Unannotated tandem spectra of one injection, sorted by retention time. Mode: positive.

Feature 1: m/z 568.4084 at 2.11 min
strong (>30%): 510.3555
medium (5-30%): 184.0729 492.3409 568.4070

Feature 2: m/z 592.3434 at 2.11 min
strong (>30%): 532.3364 592.3433
medium (5-30%): 104.1079 473.2626
weak (<5%): 327.2870 429.2264 476.2903 492.3421 533.2734 540.3286

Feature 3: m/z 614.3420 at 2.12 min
strong (>30%): 473.2664 532.3383 614.3405
medium (5-30%): 335.1313 336.1259 451.2158 554.3113 597.4493
weak (<5%): 104.1060 554.3405

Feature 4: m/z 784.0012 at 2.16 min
strong (>30%): 784.0033
medium (5-30%): 529.3324 532.3361
weak (<5%): 104.1070 489.2273 510.3662 533.3353 548.3126 664.3699 724.3935

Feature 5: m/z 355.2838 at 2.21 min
strong (>30%): 295.1948
medium (5-30%): 355.2829

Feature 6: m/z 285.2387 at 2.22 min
strong (>30%): 110.0730 156.0767 285.2416
medium (5-30%): 100.0378 155.0295 184.0947 229.1042 267.1050 267.1201
weak (<5%): 181.0102

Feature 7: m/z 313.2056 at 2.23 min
strong (>30%): 149.0217 295.1957
medium (5-30%): 91.0551 205.0841
weak (<5%): 239.0716

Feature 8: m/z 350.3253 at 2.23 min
strong (>30%): 151.0962 333.3018 350.3208
medium (5-30%): 89.0589 133.0858 150.0219 315.1866 333.1951
weak (<5%): 165.0579 212.9137

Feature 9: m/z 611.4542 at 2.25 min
strong (>30%): 295.1941 551.4343
medium (5-30%): 313.2062 611.4549
weak (<5%): 355.2150

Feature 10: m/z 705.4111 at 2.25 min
strong (>30%): 664.3757 705.4140
medium (5-30%): 351.2181 645.3127 645.4777
weak (<5%): 687.4995

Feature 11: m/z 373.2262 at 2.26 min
strong (>30%): 264.2414 295.1949 338.2767 356.2879
medium (5-30%): 245.2261 246.2285 263.2363 284.2656 355.2166 373.2267

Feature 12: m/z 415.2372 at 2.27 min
strong (>30%): 295.1945
medium (5-30%): 355.2142
weak (<5%): 313.2045

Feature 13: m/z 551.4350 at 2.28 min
strong (>30%): 295.1946 551.4369
weak (<5%): 313.2085

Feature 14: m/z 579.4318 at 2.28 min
strong (>30%): 301.1414 301.2112 579.4342

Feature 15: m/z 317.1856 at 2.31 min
strong (>30%): 317.1888
medium (5-30%): 159.1193 218.1507 299.1831 299.3125 300.1457 300.2607
weak (<5%): 256.9630 264.2333 282.1756

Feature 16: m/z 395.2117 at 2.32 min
strong (>30%): 295.1947 313.1630 354.2323 377.1997 378.3259
medium (5-30%): 295.2117 335.1862 354.2068 363.2997 377.3345

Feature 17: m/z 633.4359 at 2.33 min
strong (>30%): 573.4147
medium (5-30%): 377.1278 377.1961 573.3516
weak (<5%): 261.0441

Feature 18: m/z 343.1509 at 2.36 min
strong (>30%): 302.1447 326.2722
medium (5-30%): 163.0739 282.2852 301.1432 302.2173 308.2577 326.3156
weak (<5%): 264.2657 301.2069

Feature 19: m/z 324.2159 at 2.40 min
strong (>30%): 324.2195
medium (5-30%): 149.0226 253.2609 253.2758 264.0198 279.1556 289.1676 289.2032 306.2242 307.2560

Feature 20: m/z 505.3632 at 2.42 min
strong (>30%): 59.0621 325.1980 342.3007 404.2106 445.2236 461.2475 462.2635 464.2978 470.3568 487.3309

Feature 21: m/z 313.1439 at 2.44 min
strong (>30%): 91.0547 149.0225 205.0837 313.1463
medium (5-30%): 239.0655 268.2614 295.1465
weak (<5%): 121.0276 127.0834 263.2201

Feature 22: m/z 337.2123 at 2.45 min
strong (>30%): 59.0625 337.2135
medium (5-30%): 279.0930

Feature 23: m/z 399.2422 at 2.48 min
strong (>30%): 321.2140 399.2417
medium (5-30%): 59.0623 227.1834 299.1645 310.3046 353.2923 358.1499 381.3116 382.2181

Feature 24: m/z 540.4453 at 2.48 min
strong (>30%): 540.4476
medium (5-30%): 177.1114 327.2007 480.2018 523.4241
weak (<5%): 89.0616 133.0862 283.1766 372.9765 482.3108

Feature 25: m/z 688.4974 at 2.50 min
strong (>30%): 483.3649 653.4579 688.4943
medium (5-30%): 227.1243 397.2217 415.2335 587.4958 671.4644
weak (<5%): 171.1024 628.4650

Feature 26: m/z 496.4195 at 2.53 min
strong (>30%): 283.1747 336.3263 479.3945
medium (5-30%): 89.0590 133.0845 177.1144 184.0720 195.1258 407.3659 455.3205

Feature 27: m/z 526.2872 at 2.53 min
strong (>30%): 465.2384 526.2873
medium (5-30%): 184.0735 508.3533
weak (<5%): 167.9797 185.0775 186.0792 198.0992 491.0529 508.3735

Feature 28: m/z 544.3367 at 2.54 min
strong (>30%): 544.3425
medium (5-30%): 227.1257 245.1350 339.2888 485.2691 509.3910 527.2413 527.3965
weak (<5%): 171.1049 527.3723

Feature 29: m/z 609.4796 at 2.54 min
strong (>30%): 327.2301
medium (5-30%): 468.3705
weak (<5%): 149.0228 591.9274

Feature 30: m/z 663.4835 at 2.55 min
strong (>30%): 321.2094 603.4679
medium (5-30%): 381.2367
weak (<5%): 603.3685

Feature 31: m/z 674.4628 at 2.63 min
strong (>30%): 545.3050 674.4578
medium (5-30%): 267.1207 323.1843 415.1738 471.2335 489.2461 527.3060 601.3726 657.4364

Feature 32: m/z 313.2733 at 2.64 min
strong (>30%): 91.0546 149.0227 313.2752
medium (5-30%): 205.0853 239.0852 281.2458 295.3019

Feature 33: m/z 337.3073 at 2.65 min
strong (>30%): 59.0623 337.3032
weak (<5%): 279.0944

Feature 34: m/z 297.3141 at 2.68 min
strong (>30%): 149.0229 150.0261 280.1656
medium (5-30%): 205.0830 206.0886 279.1641 279.2380

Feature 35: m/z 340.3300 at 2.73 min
strong (>30%): 59.0630 340.3332
medium (5-30%): 190.1197 282.2771 322.2189 323.2903
weak (<5%): 58.0730 257.9613

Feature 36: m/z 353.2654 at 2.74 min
strong (>30%): 308.2950 353.2667
medium (5-30%): 336.3244

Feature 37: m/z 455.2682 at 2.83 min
strong (>30%): 321.2087 455.2719
medium (5-30%): 395.2481

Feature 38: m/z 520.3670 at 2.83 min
strong (>30%): 174.1261 347.2485 503.3224
medium (5-30%): 121.0638 122.0679 132.0808 184.0749 201.0172 443.3233 476.3671

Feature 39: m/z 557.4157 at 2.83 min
strong (>30%): 557.4166
medium (5-30%): 133.0847 548.9051
weak (<5%): 177.1095 221.1374 309.1995 428.2685 497.2773 540.1760 549.3986

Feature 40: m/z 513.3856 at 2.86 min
strong (>30%): 513.3864
medium (5-30%): 133.0852 379.1693 384.2328 453.2064 477.2550 504.8734
weak (<5%): 89.0612 177.1105 379.2878

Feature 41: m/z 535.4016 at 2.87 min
strong (>30%): 518.3135 535.3981
medium (5-30%): 137.0589 217.0149 501.2885 526.8859

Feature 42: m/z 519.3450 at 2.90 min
strong (>30%): 502.3181
medium (5-30%): 121.0642 159.0665 201.0215 382.3035 485.2966
weak (<5%): 442.3257

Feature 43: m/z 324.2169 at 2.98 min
strong (>30%): 149.0219 205.0853 253.2559 279.1536 324.2208
medium (5-30%): 109.1004 149.1342 241.1138 242.2471 289.1766

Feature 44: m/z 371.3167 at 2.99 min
strong (>30%): 59.0626 266.9993 355.0697 371.3150
medium (5-30%): 73.0496 88.1108 129.0534 241.1926 281.0499 353.3048

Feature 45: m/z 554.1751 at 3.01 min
strong (>30%): 355.0700 371.1020
medium (5-30%): 207.0313 223.0620 266.9983 281.0505 297.0826 537.1500 554.1763
weak (<5%): 519.1401

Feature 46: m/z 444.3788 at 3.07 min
strong (>30%): 444.3775
medium (5-30%): 59.0623
weak (<5%): 185.1177 310.1988 395.3108 409.3336 409.3668 427.3242 427.3704 427.3873

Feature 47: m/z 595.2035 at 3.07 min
strong (>30%): 317.1174 595.2074
medium (5-30%): 59.0627 317.2032 457.9995
weak (<5%): 301.1342 535.1218

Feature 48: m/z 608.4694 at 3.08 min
strong (>30%): 309.2787 608.4684
medium (5-30%): 173.1276 201.1230 313.1444 408.2936 411.3709 591.4360 591.4592
weak (<5%): 336.1545

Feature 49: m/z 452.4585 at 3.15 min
strong (>30%): 452.4592
medium (5-30%): 100.1117 308.2911
weak (<5%): 239.1472 311.2647 351.3181 379.3741 390.2811 417.3367 435.3621

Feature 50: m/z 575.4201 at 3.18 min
strong (>30%): 575.4210
medium (5-30%): 59.0618 149.0220 205.0851 279.1593 280.1634 387.3038 499.3583 517.3649
weak (<5%): 206.0882

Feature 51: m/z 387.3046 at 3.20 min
strong (>30%): 387.3062
medium (5-30%): 149.0748 214.1596 310.2796 327.2153 328.2010
weak (<5%): 59.0614 105.0686 327.0735 370.2993

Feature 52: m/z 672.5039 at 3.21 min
strong (>30%): 672.5073
medium (5-30%): 227.1258 381.2211 399.2335 467.3661 483.3816 547.0336 559.0795 619.4156 637.4673

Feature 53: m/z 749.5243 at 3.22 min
strong (>30%): 689.4941 749.5284
medium (5-30%): 465.2509 615.4644
weak (<5%): 367.2786 391.2182 405.2302 629.4772

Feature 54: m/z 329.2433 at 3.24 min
strong (>30%): 329.2447
medium (5-30%): 98.9840 253.0019 312.2968
weak (<5%): 57.0738 80.9758 174.9895 176.9883 245.1547 273.2730

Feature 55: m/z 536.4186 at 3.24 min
strong (>30%): 364.2730 536.4185
medium (5-30%): 223.0436 281.0494 309.2036 309.2238 364.7748 401.2431
weak (<5%): 399.0418 441.1114

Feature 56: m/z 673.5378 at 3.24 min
strong (>30%): 329.2437 673.5305
medium (5-30%): 367.2822 389.2605

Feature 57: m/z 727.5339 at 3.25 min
strong (>30%): 667.5184
medium (5-30%): 309.2076 383.2516 443.2671 727.5352

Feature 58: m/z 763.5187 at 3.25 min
strong (>30%): 763.5131
medium (5-30%): 309.2090 383.2457 401.2572 419.2231 635.4897 653.5038 727.5413
weak (<5%): 475.2884 690.4648

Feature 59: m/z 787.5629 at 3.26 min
strong (>30%): 443.2664 787.5591
medium (5-30%): 309.2110 383.2441 653.5007 727.5401
weak (<5%): 401.2560 635.4946

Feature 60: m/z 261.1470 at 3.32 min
strong (>30%): 98.9762 158.9945
medium (5-30%): 99.9792 139.9977 141.0088 159.0279 160.0025 160.0304 201.0215 201.0620

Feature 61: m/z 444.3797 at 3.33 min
strong (>30%): 59.0620 444.3787
medium (5-30%): 310.2148 384.2456
weak (<5%): 185.1199 212.0909 309.2071 318.1233 324.2260 427.3275

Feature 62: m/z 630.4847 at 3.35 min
strong (>30%): 630.4848
medium (5-30%): 88.1099 413.3264 525.3802 543.3718 543.3972
weak (<5%): 285.1701 336.2911 543.3550 570.1439

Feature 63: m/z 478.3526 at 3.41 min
strong (>30%): 88.1126

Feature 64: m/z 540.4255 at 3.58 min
strong (>30%): 523.4009 540.4291
medium (5-30%): 165.0889 191.1069 235.0968 253.1059 271.1194 385.2923 403.3038
weak (<5%): 211.0949

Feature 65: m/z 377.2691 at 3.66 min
strong (>30%): 149.0230 342.3077 360.3186 377.2725
medium (5-30%): 57.0733 71.0847 256.9644 267.2651 268.2709
weak (<5%): 83.0890

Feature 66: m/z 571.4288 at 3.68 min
strong (>30%): 571.4297
medium (5-30%): 177.1111 562.9172
weak (<5%): 89.0614 133.0846 221.1377 413.2603 436.7707 554.2936 563.4124

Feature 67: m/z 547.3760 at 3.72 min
strong (>30%): 530.3499
medium (5-30%): 121.0647 201.0210 513.3239 547.3813

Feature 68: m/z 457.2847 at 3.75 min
strong (>30%): 323.2241 397.2896 457.2875
medium (5-30%): 173.0419 285.1688 337.2430 345.1600 401.2236 421.4013
weak (<5%): 415.2949

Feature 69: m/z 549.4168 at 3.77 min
strong (>30%): 549.4172
medium (5-30%): 317.1088 489.2498 532.3640 540.9000
weak (<5%): 133.0867 177.1115 204.9818 377.1249 541.3997

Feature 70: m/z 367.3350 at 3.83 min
strong (>30%): 88.1124 89.1165 367.3353
medium (5-30%): 88.0766 322.3107
weak (<5%): 89.0748 133.0988 145.1007 159.1160 280.0971

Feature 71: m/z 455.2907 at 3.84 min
strong (>30%): 414.2693
medium (5-30%): 413.2634
weak (<5%): 301.1426

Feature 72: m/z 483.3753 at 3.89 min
strong (>30%): 474.8636 483.3784
medium (5-30%): 89.0593 133.0847 466.3435
weak (<5%): 59.0628 340.2088 341.3430 423.3098 442.3351

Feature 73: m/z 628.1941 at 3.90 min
strong (>30%): 355.0701 371.1013 628.1938
medium (5-30%): 223.0633 266.9999 281.0515 341.0182 429.0883 445.1205 593.1592

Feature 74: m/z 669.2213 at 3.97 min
strong (>30%): 669.2191
medium (5-30%): 59.0623 413.2660 634.4812
weak (<5%): 279.0912 279.1685 413.2861 633.3085 652.4825

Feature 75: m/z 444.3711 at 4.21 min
strong (>30%): 339.2884 409.3357 427.3815
medium (5-30%): 74.0964 145.0843 185.1164 301.1254 395.3195 409.3697 427.3159

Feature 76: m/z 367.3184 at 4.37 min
strong (>30%): 367.3173
medium (5-30%): 88.1124 89.1158
weak (<5%): 88.0759 280.0980 322.3105

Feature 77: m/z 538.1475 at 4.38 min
strong (>30%): 207.0314 223.0625 281.0504 521.1182 538.1466
medium (5-30%): 297.0823 299.0623 503.1042

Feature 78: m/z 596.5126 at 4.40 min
strong (>30%): 579.3359 579.4809 596.5072
medium (5-30%): 499.3747
weak (<5%): 133.0853 159.0426 177.1122 341.3397 385.3618 561.4483

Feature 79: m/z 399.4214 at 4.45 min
strong (>30%): 111.0461 111.1130 129.0542 175.0206 199.0682 255.1985 299.1592 317.1100 381.4063 382.3872

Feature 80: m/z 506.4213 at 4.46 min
strong (>30%): 88.1124 506.4203
medium (5-30%): 225.2286 377.1876 433.2464 489.3174
weak (<5%): 222.1782 265.0637 321.1181 447.3306

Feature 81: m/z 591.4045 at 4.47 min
strong (>30%): 574.3776 591.4103
medium (5-30%): 137.0586 217.0143 557.3528

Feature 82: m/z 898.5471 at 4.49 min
strong (>30%): 621.4877
medium (5-30%): 881.5096 898.5414
weak (<5%): 337.2719

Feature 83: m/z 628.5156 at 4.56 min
strong (>30%): 628.5146
medium (5-30%): 350.3415 359.2076 485.3458 610.5705 611.4945
weak (<5%): 291.2328 303.2834 481.3844 611.4498

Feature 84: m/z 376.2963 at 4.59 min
strong (>30%): 341.3086 376.2953
medium (5-30%): 267.2661 341.1861 359.2432 359.2997 359.3209 359.3588
weak (<5%): 327.2431 341.2083

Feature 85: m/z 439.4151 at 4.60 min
strong (>30%): 421.4019
medium (5-30%): 69.0704 83.0858 95.0858 97.1024 123.1166 361.3814 379.3905 398.3047 403.3996

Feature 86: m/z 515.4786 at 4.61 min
strong (>30%): 59.0623 515.4772
weak (<5%): 125.1093 413.2719 480.3745 480.4117 497.3974

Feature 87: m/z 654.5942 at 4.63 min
strong (>30%): 325.2160 487.3178 654.5927
medium (5-30%): 175.1110 269.1535 337.2156 375.1950 431.2573
weak (<5%): 581.3568 637.4270

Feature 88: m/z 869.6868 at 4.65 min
strong (>30%): 479.4073 869.6896
medium (5-30%): 573.4874
weak (<5%): 413.2617 479.1866 480.2067 782.4067 809.4769

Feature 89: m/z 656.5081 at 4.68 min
strong (>30%): 656.5040
medium (5-30%): 311.2611 325.2168 326.2189 327.2227 383.2428 467.3718 489.3325
weak (<5%): 433.2652 488.3240

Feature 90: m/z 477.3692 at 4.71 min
strong (>30%): 59.0618
weak (<5%): 358.2008 368.3639

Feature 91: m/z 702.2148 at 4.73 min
strong (>30%): 355.0690 371.1021 429.0887 445.1216 702.2131
medium (5-30%): 223.0630 266.9978 281.0498 341.0170 667.1765

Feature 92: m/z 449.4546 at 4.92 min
strong (>30%): 59.0626 449.4513
medium (5-30%): 431.4424

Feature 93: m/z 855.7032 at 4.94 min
strong (>30%): 465.4265
medium (5-30%): 207.9978 413.2650 439.3766 670.4908 855.7094
weak (<5%): 464.4183 648.5012 768.4617

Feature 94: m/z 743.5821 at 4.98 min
strong (>30%): 465.4252 743.5805
medium (5-30%): 463.4189 464.4127 602.5118 602.5565 725.5259
weak (<5%): 301.1416 439.3628 684.3854

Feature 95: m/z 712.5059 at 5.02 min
strong (>30%): 712.4974
medium (5-30%): 365.2387 399.3814 417.3928 434.4229 523.4713 529.4146 537.3386
weak (<5%): 615.5294 653.4160

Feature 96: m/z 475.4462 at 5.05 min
strong (>30%): 59.0616 475.4497
medium (5-30%): 123.0392 393.3000
weak (<5%): 181.0824 307.1105

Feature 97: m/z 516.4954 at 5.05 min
strong (>30%): 100.1143 456.3517 499.3508 516.5017
medium (5-30%): 59.0651 449.3909 481.4661 499.3878 499.4310 499.4871

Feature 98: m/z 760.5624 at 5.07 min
strong (>30%): 702.5068 760.5733
medium (5-30%): 184.0725 575.5001 601.5203 742.5447

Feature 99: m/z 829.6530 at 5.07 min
strong (>30%): 439.3752 829.6490
medium (5-30%): 550.4902 551.4960 552.5000 812.5234
weak (<5%): 413.2627

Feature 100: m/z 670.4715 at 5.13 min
strong (>30%): 519.3650 653.4363 670.4770
medium (5-30%): 119.0855 239.2345 385.2929 501.3533
weak (<5%): 383.2493 397.2571 501.3744

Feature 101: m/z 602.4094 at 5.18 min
strong (>30%): 602.4158
medium (5-30%): 137.0590 217.0154 585.5134
weak (<5%): 119.0485 227.1332 455.3388 537.2516 585.4034 585.4751

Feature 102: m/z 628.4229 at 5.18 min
strong (>30%): 137.0575 548.4693 628.4255
medium (5-30%): 217.0173 350.3270 531.4604 593.5031 610.4210 611.1802 611.3777

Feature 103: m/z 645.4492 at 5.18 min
strong (>30%): 548.4664 628.4299
medium (5-30%): 137.0586 217.0173 482.4326 531.4500 586.3970 610.4402 610.4966 611.3969

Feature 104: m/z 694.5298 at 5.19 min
strong (>30%): 514.4588 579.5344 694.5231
medium (5-30%): 206.1898 532.4723
weak (<5%): 184.0712 189.1655 368.3118 516.4751 516.4974

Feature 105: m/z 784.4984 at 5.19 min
strong (>30%): 599.5035 784.5043
medium (5-30%): 643.4689
weak (<5%): 184.0723 359.2554 577.5118

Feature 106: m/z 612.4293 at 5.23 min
strong (>30%): 281.0511 297.0818 355.0701 532.4747 595.1418 612.4330
medium (5-30%): 121.0649 207.0327 223.0629 487.0567

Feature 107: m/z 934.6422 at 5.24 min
strong (>30%): 934.6418
medium (5-30%): 471.2390 527.3013 581.2392 637.2994 675.3477 693.3633 731.4158 749.4261 805.4830

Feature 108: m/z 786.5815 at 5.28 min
strong (>30%): 728.5205
medium (5-30%): 184.0723 413.2653 414.2700 507.4405 508.4428 601.5121

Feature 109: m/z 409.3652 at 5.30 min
strong (>30%): 409.3650
medium (5-30%): 149.0221 150.0258 392.2863
weak (<5%): 71.0846 113.1254 167.0333 262.1479 279.1556 280.1611

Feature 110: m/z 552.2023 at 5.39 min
strong (>30%): 59.0614 281.0526 341.0144 355.0708 371.0963 429.1005 445.1217 552.1970
medium (5-30%): 266.9984 476.2438

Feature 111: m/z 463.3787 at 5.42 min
strong (>30%): 165.0909 193.0827 463.3735
medium (5-30%): 164.1106 211.0958 256.2582 338.3379 403.3356 430.0750 446.1214

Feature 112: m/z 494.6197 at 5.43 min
strong (>30%): 111.1484 224.1269 368.3604 476.2307 477.4201 493.0602
medium (5-30%): 104.0677 149.0250 459.4088 476.4752

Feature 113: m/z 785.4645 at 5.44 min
strong (>30%): 507.4382 600.5101
medium (5-30%): 184.0722 550.4932 576.5040 599.4954 599.5210 601.5205
weak (<5%): 596.4827 767.5991

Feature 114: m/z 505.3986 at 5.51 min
strong (>30%): 505.3956
medium (5-30%): 59.0632 487.4472
weak (<5%): 114.0630 445.3727 470.4566 487.4331 488.4782

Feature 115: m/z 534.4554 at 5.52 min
strong (>30%): 363.1683 516.4784
medium (5-30%): 88.1132 171.1356 206.1922 475.2912 475.3116 517.3457 517.4234 517.5190

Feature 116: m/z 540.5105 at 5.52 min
strong (>30%): 540.5049
medium (5-30%): 59.0629 253.1065 491.4547 505.4286 523.4025 523.4324 523.5187
weak (<5%): 235.0956 253.1200

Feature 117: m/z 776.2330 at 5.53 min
strong (>30%): 355.0706 371.1025 776.2347
medium (5-30%): 281.0509 341.0165 429.0876 445.1177 503.1073 717.4456 741.1933

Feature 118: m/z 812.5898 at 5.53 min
strong (>30%): 627.5274 754.5403
medium (5-30%): 184.0724 625.5231 626.5262

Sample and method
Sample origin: Aedes albopictus
This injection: treatment: long day photoperiod (16h light:8h dark), non-diapause; time: 11 days post-oviposition; material: eggs; method: QTOF positive mode
Project: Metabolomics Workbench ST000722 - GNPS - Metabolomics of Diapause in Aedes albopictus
